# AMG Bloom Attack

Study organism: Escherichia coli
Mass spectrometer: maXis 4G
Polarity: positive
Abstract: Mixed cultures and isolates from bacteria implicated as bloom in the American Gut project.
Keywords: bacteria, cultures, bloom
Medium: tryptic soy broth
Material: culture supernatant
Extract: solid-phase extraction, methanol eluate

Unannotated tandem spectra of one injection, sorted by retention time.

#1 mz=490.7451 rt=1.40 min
mz = [360.6877,361.1892,116.0699,361.6918,110.0712,129.1020,261.1250]
rel = [999,392,107,101,94,76,48]

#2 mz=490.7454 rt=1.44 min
mz = [360.6875,361.1897,116.0702,110.0709,129.1013,361.6918,244.1291,84.0807]
rel = [999,384,140,118,96,86,43,43]

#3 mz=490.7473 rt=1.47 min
mz = [360.6892,361.1904,110.0717,116.0707,129.1025,361.6912,244.1298,84.0807]
rel = [999,409,131,125,94,87,50,48]

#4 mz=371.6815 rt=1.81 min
mz = [136.0761,320.1734,292.1778,157.1077,86.0960,129.1015,275.1527,119.0471,112.0858,234.1255]
rel = [999,165,128,104,84,78,74,67,67,61]

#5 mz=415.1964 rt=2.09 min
mz = [136.0752,227.1152,244.1386,407.2037,239.1022,213.1240,137.0794,86.0964,91.0538,119.0492]
rel = [999,246,139,139,125,118,95,76,66,65]

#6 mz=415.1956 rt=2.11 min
mz = [136.0755,227.1148,407.2060,119.0488,213.1223,244.1404,91.0549,239.1039,137.0780,209.1025]
rel = [999,244,115,102,100,97,96,93,93,72]

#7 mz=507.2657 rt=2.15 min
mz = [507.2657,110.0711,244.1658,129.1028,266.1619,84.0805,226.1560,147.1120,377.1931,245.1678]
rel = [999,429,348,118,104,99,51,50,47,40]

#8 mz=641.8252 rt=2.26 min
mz = [314.1739,641.8249,217.1196,269.1082,485.2419,397.1672,315.1755,235.1201,110.0715,533.7689]
rel = [999,673,351,346,225,193,164,153,145,145]

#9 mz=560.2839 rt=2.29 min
mz = [217.1152,231.0938,203.0999,86.0950,244.1257,218.1174,344.1774,129.0995,330.1956,560.2773]
rel = [999,255,166,143,115,112,92,74,67,64]

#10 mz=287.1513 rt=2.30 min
mz = [116.0660,214.1225,142.0923,186.1280,120.0765,112.0824,127.0818,169.1020,155.0754,197.0963]
rel = [999,683,387,170,141,139,134,115,72,65]

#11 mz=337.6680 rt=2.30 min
mz = [244.1202,143.1125,147.0709,233.1202,130.0448,171.1071,261.1141,136.0705,227.0952,245.1231]
rel = [999,724,222,213,167,145,140,113,108,81]

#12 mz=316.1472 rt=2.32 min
mz = [272.1204,229.1419,129.0949,200.1396,183.1126,84.0391,120.0739,112.0805,130.0423,104.0467]
rel = [999,382,325,247,242,213,211,207,192,173]

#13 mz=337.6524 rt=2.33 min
mz = [244.1100,143.1066,233.1106,147.0644,261.1036,171.0996,130.0387,227.0844,136.0645,245.1141]
rel = [999,709,214,201,145,138,133,108,102,93]

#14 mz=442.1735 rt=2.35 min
mz = [110.0600,203.0822,116.0584,84.0351,129.0889,86.0872,102.0442,217.0591,245.0512,231.0738]
rel = [999,981,823,713,671,649,458,385,381,307]

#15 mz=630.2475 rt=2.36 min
mz = [630.2479,244.1000,129.0861,147.0574,627.2899,84.0708,120.0657,130.0340,240.1058,341.1414]
rel = [999,728,251,207,102,92,90,87,86,71]

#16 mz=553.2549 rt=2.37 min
mz = [244.0944,553.2557,245.0806,147.0552,211.1139,183.1231,130.0312,310.1682,343.1493,136.0560]
rel = [999,639,200,179,146,117,76,71,60,46]

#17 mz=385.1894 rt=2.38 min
mz = [215.1082,272.1220,127.0684,155.0591,385.1900,86.0840,216.1124,169.1094]
rel = [999,364,170,161,112,97,73,48]

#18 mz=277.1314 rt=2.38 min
mz = [86.0838,211.1140,244.0938,130.0309,84.0322,183.1231,227.0693,147.0548,169.1090,197.0990]
rel = [999,921,605,485,406,341,226,220,217,166]

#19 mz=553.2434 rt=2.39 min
mz = [244.0894,553.2433,245.0744,147.0523,211.1097,183.1198,136.0532,310.1625,120.0605,343.1411]
rel = [999,713,358,160,143,116,76,70,64,63]

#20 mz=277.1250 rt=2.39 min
mz = [86.0819,211.1088,244.0888,84.0309,136.0523,183.1208,130.0263,227.0660,84.0658,169.1054]
rel = [999,991,607,527,419,356,293,260,254,230]

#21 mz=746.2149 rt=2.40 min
mz = [746.2155,244.1206,217.0935,167.0501,233.0527,147.0857,743.2608,259.0270,185.0579,682.2298]
rel = [999,426,274,130,113,112,94,87,81,80]

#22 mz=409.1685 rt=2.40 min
mz = [195.0768,139.0970,167.0865,83.0449,86.0801,215.0996,199.1438,196.0798,140.1002,227.1336]
rel = [999,837,519,206,166,161,115,95,74,54]

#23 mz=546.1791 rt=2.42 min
mz = [376.1090,261.0698,233.0805,136.0474,377.1123,116.0466,268.1111,262.0719,279.0769,143.0880]
rel = [999,799,485,261,211,175,151,112,109,102]

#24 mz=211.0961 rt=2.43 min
mz = [211.0963,86.0766,183.1071,154.0387,138.0956,98.0373,114.0647,155.1177,195.0473,155.0410]
rel = [999,125,115,112,61,49,35,35,31,13]

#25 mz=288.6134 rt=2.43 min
mz = [110.0459,116.0438,251.0934,223.1045,86.0766,178.0933,252.0957,111.0487,224.1070,117.0469]
rel = [999,866,525,450,304,211,61,60,45,44]

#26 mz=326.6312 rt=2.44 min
mz = [244.0737,185.1230,86.0765,169.0951,147.0429,213.1112,197.0841,130.0203,227.0511,310.1425]
rel = [999,424,354,259,253,206,181,155,146,138]

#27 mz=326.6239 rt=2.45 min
mz = [244.0685,185.1188,86.0747,147.0397,169.0918,213.1069,227.0458,197.0795,130.0178,310.1356]
rel = [999,429,336,229,227,193,170,153,148,147]

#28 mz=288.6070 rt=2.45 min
mz = [110.0435,116.0414,251.0878,223.0999,178.0894,86.0744,224.1035,252.0905,111.0460]
rel = [999,708,436,384,260,239,48,47,45]

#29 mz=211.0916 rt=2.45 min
mz = [211.0915,86.0745,183.1047,154.0346,114.0623,138.0942,98.0356,153.0271,155.0400,155.1155]
rel = [999,122,82,67,35,34,28,19,16,15]

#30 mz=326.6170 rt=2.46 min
mz = [244.0633,185.1148,86.0727,147.0368,169.0877,213.1026,227.0421,197.0750,310.1286,130.0141]
rel = [999,395,354,232,218,198,161,155,143,135]

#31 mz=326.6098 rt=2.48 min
mz = [244.0581,185.1108,86.0709,128.0696,169.0833,147.0339,213.0982,197.0703,227.0366,130.0114]
rel = [999,409,397,269,236,217,177,174,149,133]

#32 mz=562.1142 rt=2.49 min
mz = [229.0830,360.0828,104.0200,230.0854,185.0337,130.0455,316.0340,203.0392,175.0529]
rel = [999,157,122,120,98,87,86,82,63]

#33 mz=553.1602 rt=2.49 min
mz = [553.1608,229.0830,325.0849,440.1118,212.0371,230.0410,309.0481,343.0893,211.0782,167.0293]
rel = [999,459,197,189,162,161,129,102,91,87]

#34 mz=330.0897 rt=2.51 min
mz = [128.0639,245.0336,217.0572,268.0746,86.0668,120.0401,213.0529,148.0122,185.0669,116.0304]
rel = [999,779,500,302,267,254,248,189,182,172]

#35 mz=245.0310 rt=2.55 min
mz = [245.0308,154.0122,120.0327,217.0469,172.0442,153.0057,98.0203,155.0137,121.0356,148.0159]
rel = [999,509,421,138,84,63,55,36,35,28]

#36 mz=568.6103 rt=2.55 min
mz = [230.0222,226.0286,231.0220,129.0506,86.0618,213.0029,339.0695,198.0450,84.0474,468.0594]
rel = [999,231,119,101,100,99,89,82,54,48]

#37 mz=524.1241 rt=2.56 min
mz = [197.0461,312.0610,169.0628,310.0824,409.1095,116.0214,213.0709,185.0870,313.0634,86.0600]
rel = [999,909,751,396,268,260,226,213,165,134]

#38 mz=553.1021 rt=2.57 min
mz = [326.0708,229.0587,327.0730,200.0556,228.0385,155.0529,86.0598,325.0516]
rel = [999,284,174,121,61,55,49,47]

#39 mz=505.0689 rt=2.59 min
mz = [229.0492,136.0127,249.0448,230.0526,86.0565]
rel = [999,253,126,124,80]

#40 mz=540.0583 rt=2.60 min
mz = [215.0398,200.0474,86.0565,228.0298,183.0648,155.0460,216.0422,211.0468,308.0548,201.0487]
rel = [999,728,248,158,155,128,121,108,107,87]

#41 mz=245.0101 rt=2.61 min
mz = [245.0103,120.0225,153.9991,217.0290,98.0124,152.9911,121.0254,172.0292,155.0017]
rel = [999,440,244,82,71,33,28,28,19]

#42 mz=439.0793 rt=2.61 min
mz = [211.0418,439.0790,324.0715,183.0604,86.0547,229.0443,326.0489,116.0139,212.0464,213.0555]
rel = [999,726,587,487,431,391,385,217,108,90]

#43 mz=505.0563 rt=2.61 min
mz = [229.0439,230.0024,136.0101,249.0390,226.0089,86.0546,230.0460,212.9833,339.0396,231.0049]
rel = [999,476,206,106,105,103,101,57,53,43]

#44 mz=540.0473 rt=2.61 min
mz = [215.0351,200.0423,228.0239,86.0544,155.0435,183.0615,216.0377,211.0419,308.0468,141.0343]
rel = [999,614,196,185,149,149,99,96,94,89]

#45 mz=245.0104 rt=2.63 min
mz = [245.0106,120.0233,153.9995,98.0124,172.0291,217.0295,152.9928,121.0254,155.0000,197.0409]
rel = [999,683,372,170,75,73,68,59,34,29]

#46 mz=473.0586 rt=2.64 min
mz = [229.0495,217.0340,230.0522,245.0161,473.0587,376.0512,120.0254]
rel = [999,151,117,111,66,64,54]

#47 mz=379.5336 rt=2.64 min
mz = [118.0317,245.0155,217.0340,344.0246,226.9981,143.0520,268.0434,102.0079,171.0340,120.0254]
rel = [999,890,859,774,633,618,601,521,424,356]

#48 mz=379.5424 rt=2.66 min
mz = [118.0346,217.0394,245.0217,143.0552,344.0321,227.0039,268.0491,102.0101,171.0373,120.0281]
rel = [999,850,784,670,645,564,522,463,414,414]

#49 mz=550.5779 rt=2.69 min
mz = [230.0243,136.0224,155.0209,365.0760,235.0521,217.0493,337.0929,231.0265,183.0783,263.0367]
rel = [999,285,176,161,153,140,134,113,95,87]

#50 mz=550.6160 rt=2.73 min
mz = [230.0398,136.0319,365.1010,155.0320,235.0687,217.0643,337.1159,231.0422,245.0501,213.0192]
rel = [999,280,201,169,162,123,122,101,100,93]

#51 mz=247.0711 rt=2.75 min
mz = [247.0701,120.0452,219.0852,174.0771,202.0623,121.0454,91.0239,123.0262,172.0219,220.0879]
rel = [999,839,511,367,261,130,95,79,75,63]

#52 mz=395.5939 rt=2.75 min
mz = [229.0860,136.0351,145.0341,229.0281,120.0455,217.0333,86.0702,217.0706,203.0212,261.0476]
rel = [999,959,706,633,489,452,418,390,386,356]

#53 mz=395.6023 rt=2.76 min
mz = [229.0922,136.0390,116.0389,217.0724,145.0366,120.0486,245.0639,86.0726,229.0347,168.0364]
rel = [999,912,683,636,619,426,369,346,327,320]

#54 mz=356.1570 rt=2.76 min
mz = [243.1037,356.1573,154.1171,239.1115,86.0728,98.0689,211.1221,197.1140,354.0871,197.0746]
rel = [999,885,884,401,357,331,221,189,133,113]

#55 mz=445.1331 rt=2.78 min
mz = [136.0414,229.0972,235.0854,383.1324,399.1037,217.0789,245.0667,155.0426,263.0737,127.0545]
rel = [999,583,560,491,310,263,181,171,153,147]

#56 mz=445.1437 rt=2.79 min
mz = [136.0448,229.1025,383.1418,235.0908,399.1124,217.0844,245.0730,155.0460,263.0787,286.1122]
rel = [999,573,554,510,265,246,238,234,162,133]

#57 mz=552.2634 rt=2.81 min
mz = [229.1079,552.2622,211.1014,183.1131,324.1620,86.0782,230.1111,439.2038,342.1717,230.0687]
rel = [999,714,320,320,278,217,156,91,82,82]

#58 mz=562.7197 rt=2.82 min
mz = [344.1200,171.1187,227.0621,199.1084,199.0723,118.0650,342.1203,217.0950,120.0592,292.1138]
rel = [999,672,494,429,366,355,308,288,284,274]

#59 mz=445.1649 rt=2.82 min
mz = [136.0510,383.1602,229.1136,235.1024,399.1304,217.0952,286.1253,155.0537,263.0939,245.0843]
rel = [999,588,577,537,338,210,191,188,172,169]

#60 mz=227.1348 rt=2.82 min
mz = [227.1336,86.0815,154.1301,199.1451,114.0730,182.1236,87.0841,155.1294,183.0592,115.0325]
rel = [999,694,267,195,121,100,70,52,51,50]
